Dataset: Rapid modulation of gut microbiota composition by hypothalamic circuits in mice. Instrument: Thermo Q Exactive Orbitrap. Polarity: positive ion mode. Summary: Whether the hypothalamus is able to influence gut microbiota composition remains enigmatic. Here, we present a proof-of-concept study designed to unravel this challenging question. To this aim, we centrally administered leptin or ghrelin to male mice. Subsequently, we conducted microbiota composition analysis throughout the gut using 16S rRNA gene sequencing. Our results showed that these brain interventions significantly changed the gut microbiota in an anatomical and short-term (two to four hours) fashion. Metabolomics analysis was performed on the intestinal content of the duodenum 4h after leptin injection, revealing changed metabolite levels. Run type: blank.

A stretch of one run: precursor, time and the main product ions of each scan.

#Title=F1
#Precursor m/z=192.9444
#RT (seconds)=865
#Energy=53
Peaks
62.0863(64)
88.0082(81)
125.9467(72)
152.0652(100)
//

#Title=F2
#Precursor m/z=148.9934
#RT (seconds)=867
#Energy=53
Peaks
80.0492(71)
92.0033(97)
107.9678(100)
119.9395(70)
//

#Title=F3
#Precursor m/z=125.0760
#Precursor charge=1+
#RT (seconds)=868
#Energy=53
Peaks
60.0569(100)
78.0673(66)
79.9312(22)
84.0443(43)
119.1153(23)
//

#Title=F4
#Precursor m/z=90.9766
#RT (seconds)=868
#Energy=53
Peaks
50.0154(9)
71.0685(17)
73.0842(100)
//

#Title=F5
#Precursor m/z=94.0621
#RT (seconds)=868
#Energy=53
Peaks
53.4932(96)
77.5484(100)
//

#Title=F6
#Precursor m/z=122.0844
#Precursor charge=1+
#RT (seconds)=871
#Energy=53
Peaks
53.9577(11)
59.0679(32)
61.0648(12)
77.0914(100)
92.0018(21)
//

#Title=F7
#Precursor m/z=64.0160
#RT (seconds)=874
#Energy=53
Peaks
60.3518(50)
64.0183(100)
//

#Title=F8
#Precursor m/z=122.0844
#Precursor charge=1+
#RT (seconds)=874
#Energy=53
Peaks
75.0757(100)
79.0542(4)
80.9479(4)
103.0544(4)
105.0700(31)
122.0847(14)
//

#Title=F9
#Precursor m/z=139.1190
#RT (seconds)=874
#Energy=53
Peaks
50.9308(9)
92.0028(33)
92.1104(100)
121.0399(14)
//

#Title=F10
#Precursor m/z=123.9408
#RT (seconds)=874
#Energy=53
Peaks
57.9447(8)
59.0680(21)
77.0913(100)
91.9484(11)
107.0289(10)
//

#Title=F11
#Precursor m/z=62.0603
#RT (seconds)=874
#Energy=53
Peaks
54.6982(11)
55.5953(11)
58.4315(13)
62.0603(100)
//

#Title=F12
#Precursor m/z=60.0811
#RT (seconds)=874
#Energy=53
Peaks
60.0447(5)
60.0560(3)
60.0811(100)
//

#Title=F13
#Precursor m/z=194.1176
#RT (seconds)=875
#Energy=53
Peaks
58.0656(40)
79.0545(30)
92.0029(45)
107.0496(100)
135.0447(84)
149.0602(37)
194.1186(95)
//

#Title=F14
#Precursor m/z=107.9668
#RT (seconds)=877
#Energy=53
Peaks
62.9999(100)
67.0418(29)
92.0033(52)
//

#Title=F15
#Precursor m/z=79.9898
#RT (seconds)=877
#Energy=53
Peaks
59.3705(100)
//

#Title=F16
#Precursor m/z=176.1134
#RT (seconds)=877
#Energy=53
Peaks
92.0291(13)
111.0811(47)
129.1046(100)
138.8210(15)
//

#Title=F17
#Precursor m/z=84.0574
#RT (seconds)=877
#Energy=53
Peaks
56.0500(100)
//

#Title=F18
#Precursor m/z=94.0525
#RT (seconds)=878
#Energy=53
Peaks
52.0187(100)
53.0265(55)
84.0706(71)
92.0039(71)
//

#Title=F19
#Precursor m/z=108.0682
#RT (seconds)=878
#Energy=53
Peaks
62.9998(100)
92.0006(58)
//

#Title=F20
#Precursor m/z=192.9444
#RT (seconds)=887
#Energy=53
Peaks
57.9866(62)
68.0226(71)
74.0671(79)
91.9285(73)
151.0623(100)
152.0658(100)
//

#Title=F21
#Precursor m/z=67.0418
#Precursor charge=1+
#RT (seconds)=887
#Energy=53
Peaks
51.5509(78)
56.5239(100)
//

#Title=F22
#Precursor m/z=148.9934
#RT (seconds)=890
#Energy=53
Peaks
61.9955(44)
92.0011(65)
107.9670(100)
114.9537(42)
//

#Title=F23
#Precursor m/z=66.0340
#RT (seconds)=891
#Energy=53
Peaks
50.3046(3)
52.8442(3)
55.6707(3)
56.0925(3)
64.4239(3)
66.0341(100)
//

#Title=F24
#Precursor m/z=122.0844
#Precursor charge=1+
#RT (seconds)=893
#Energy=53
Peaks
59.0679(29)
62.0783(10)
70.0075(11)
77.0914(100)
//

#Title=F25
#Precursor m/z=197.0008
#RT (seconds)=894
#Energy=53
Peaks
60.0568(97)
63.0177(55)
70.9579(60)
72.9372(76)
92.0026(100)
131.0864(48)
155.9746(65)
156.0711(55)
173.9817(44)
//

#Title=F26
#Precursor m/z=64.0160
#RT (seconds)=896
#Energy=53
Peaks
59.6518(42)
64.0184(100)
//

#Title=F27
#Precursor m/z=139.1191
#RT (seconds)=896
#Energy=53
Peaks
64.9009(10)
77.0273(15)
92.0058(20)
92.1103(100)
121.0399(18)
124.1074(10)
//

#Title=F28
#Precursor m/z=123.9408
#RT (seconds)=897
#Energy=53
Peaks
59.0678(22)
61.0648(10)
77.0913(100)
87.0139(11)
97.9849(12)
//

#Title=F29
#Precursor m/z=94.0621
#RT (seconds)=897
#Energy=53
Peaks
50.2045(71)
50.3520(69)
52.0185(100)
54.5673(66)
58.2146(75)
60.1456(67)
67.0419(74)
69.1905(75)
70.0941(79)
76.6546(90)
79.4023(80)
79.6474(66)
//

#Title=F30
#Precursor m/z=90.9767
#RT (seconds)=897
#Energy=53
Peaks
50.0156(9)
71.0686(11)
73.0842(100)
77.0003(6)
//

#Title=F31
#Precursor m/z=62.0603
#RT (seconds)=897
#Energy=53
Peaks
52.5404(18)
62.0603(100)
//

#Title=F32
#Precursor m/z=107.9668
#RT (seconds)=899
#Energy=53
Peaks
54.9127(33)
62.9999(100)
92.0051(41)
//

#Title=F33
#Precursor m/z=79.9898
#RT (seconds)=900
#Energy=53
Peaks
79.8278(60)
80.0496(100)
//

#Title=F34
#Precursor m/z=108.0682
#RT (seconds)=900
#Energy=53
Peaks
62.9999(100)
70.0136(36)
//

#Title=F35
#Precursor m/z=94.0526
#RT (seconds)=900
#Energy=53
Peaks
52.0186(97)
53.7029(70)
59.6425(64)
94.0526(100)
//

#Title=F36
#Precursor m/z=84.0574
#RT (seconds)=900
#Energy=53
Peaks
53.3754(46)
56.0498(100)
56.6246(42)
59.1007(42)
59.4900(39)
//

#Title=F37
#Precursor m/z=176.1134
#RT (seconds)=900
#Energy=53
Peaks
91.0844(7)
101.0694(15)
111.0811(35)
129.1049(100)
//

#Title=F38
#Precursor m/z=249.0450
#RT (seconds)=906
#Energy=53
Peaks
58.0282(8)
61.0021(13)
76.0385(8)
77.0097(100)
77.0275(79)
79.0254(13)
95.0203(4)
124.0187(79)
126.0343(25)
155.9906(61)
158.0063(6)
202.0365(10)
249.0457(68)
//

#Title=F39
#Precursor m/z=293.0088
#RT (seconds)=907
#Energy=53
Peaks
66.8266(25)
83.0607(25)
87.5634(25)
92.0007(32)
95.1627(23)
100.3133(24)
112.5194(24)
122.8061(24)
293.0092(100)
//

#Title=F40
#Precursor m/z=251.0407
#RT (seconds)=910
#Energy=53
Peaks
77.0097(46)
77.0275(100)
79.0055(53)
124.0187(36)
126.0140(49)
126.0341(17)
128.0305(17)
157.9859(69)
162.1364(13)
202.8813(15)
251.0408(84)
//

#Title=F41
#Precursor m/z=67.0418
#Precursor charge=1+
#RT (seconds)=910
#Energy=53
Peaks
55.6613(100)
62.8309(98)
//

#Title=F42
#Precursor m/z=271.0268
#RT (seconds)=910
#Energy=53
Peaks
53.6403(18)
62.7455(18)
73.3513(20)
75.7821(19)
92.0033(49)
93.6910(19)
103.7244(20)
131.4631(21)
267.9468(24)
271.0285(100)
//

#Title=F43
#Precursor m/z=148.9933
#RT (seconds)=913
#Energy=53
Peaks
53.7975(63)
71.6534(71)
92.0013(100)
110.5504(85)
137.7885(89)
146.0558(84)
//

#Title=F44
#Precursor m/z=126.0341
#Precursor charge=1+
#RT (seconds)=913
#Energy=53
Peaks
61.0021(100)
70.0641(39)
79.0254(73)
84.9870(43)
108.0443(57)
//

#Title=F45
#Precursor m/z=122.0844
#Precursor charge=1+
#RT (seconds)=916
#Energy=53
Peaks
53.0664(13)
59.0679(35)
68.9343(14)
77.0912(100)
83.0601(18)
92.0044(19)
//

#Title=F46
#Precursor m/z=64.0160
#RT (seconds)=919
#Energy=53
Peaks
52.0680(34)
56.2039(39)
56.9849(36)
57.1227(37)
58.8492(37)
64.0184(100)
//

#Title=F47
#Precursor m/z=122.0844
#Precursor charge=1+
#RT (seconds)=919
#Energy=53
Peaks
75.0757(100)
80.9477(4)
95.0493(3)
103.0543(3)
105.0701(32)
122.0847(19)
//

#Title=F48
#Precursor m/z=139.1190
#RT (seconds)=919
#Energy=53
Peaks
58.9492(9)
74.0871(13)
77.0276(15)
91.9999(20)
92.0050(19)
92.1104(100)
//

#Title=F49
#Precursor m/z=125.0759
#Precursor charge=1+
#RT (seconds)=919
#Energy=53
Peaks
60.0568(100)
62.9617(25)
78.0673(95)
84.0448(33)
97.8980(29)
113.0242(32)
//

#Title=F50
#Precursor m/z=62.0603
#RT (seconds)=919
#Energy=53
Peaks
54.8883(16)
59.7066(17)
62.0603(100)
//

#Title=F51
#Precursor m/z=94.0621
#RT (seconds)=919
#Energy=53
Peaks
52.0187(93)
52.8960(75)
53.0265(100)
66.9849(89)
//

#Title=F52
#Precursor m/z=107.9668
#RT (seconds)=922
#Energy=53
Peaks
56.0207(39)
63.0000(100)
68.9424(45)
72.0809(65)
75.0476(54)
//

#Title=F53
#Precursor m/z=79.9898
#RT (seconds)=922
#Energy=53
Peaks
52.0183(95)
52.0815(75)
57.6753(81)
59.4270(100)
62.4053(91)
//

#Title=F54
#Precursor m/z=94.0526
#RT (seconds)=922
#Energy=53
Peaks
50.5203(83)
51.3509(78)
52.0187(100)
57.3107(87)
72.5763(95)
//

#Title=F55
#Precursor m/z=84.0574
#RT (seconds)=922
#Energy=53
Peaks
56.0500(100)
//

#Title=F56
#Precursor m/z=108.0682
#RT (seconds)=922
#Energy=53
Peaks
58.6174(32)
60.4116(38)
63.0000(100)
73.3036(39)
92.0016(69)
//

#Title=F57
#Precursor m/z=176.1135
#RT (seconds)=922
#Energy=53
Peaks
92.0023(9)
94.0144(8)
111.0812(27)
129.1045(100)
149.1600(8)
164.1128(8)
//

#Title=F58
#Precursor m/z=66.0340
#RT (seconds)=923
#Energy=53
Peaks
51.9009(3)
53.0025(3)
54.7838(3)
56.1767(3)
59.2638(3)
62.1167(3)
66.0340(100)
//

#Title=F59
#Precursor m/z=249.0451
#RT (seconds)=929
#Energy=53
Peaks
58.0283(10)
61.0019(15)
76.0385(9)
77.0097(100)
77.0274(84)
79.0252(12)
92.0019(8)
124.0185(71)
126.0342(32)
151.1902(7)
155.9904(72)
202.0374(16)
249.0455(62)
//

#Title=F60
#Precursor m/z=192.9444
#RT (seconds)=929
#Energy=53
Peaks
83.9533(43)
92.0044(63)
105.0035(40)
106.0048(60)
128.0189(49)
129.0202(100)
//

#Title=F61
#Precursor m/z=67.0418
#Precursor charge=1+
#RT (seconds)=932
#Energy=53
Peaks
58.8283(100)
//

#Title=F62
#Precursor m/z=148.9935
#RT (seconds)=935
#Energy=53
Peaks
55.0948(74)
55.8101(71)
57.1675(79)
58.8685(69)
66.5293(70)
77.4191(87)
79.3244(84)
116.1566(89)
126.7243(90)
134.7572(100)
//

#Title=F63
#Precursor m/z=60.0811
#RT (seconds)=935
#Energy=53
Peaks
60.0447(6)
60.0560(4)
60.0811(100)
//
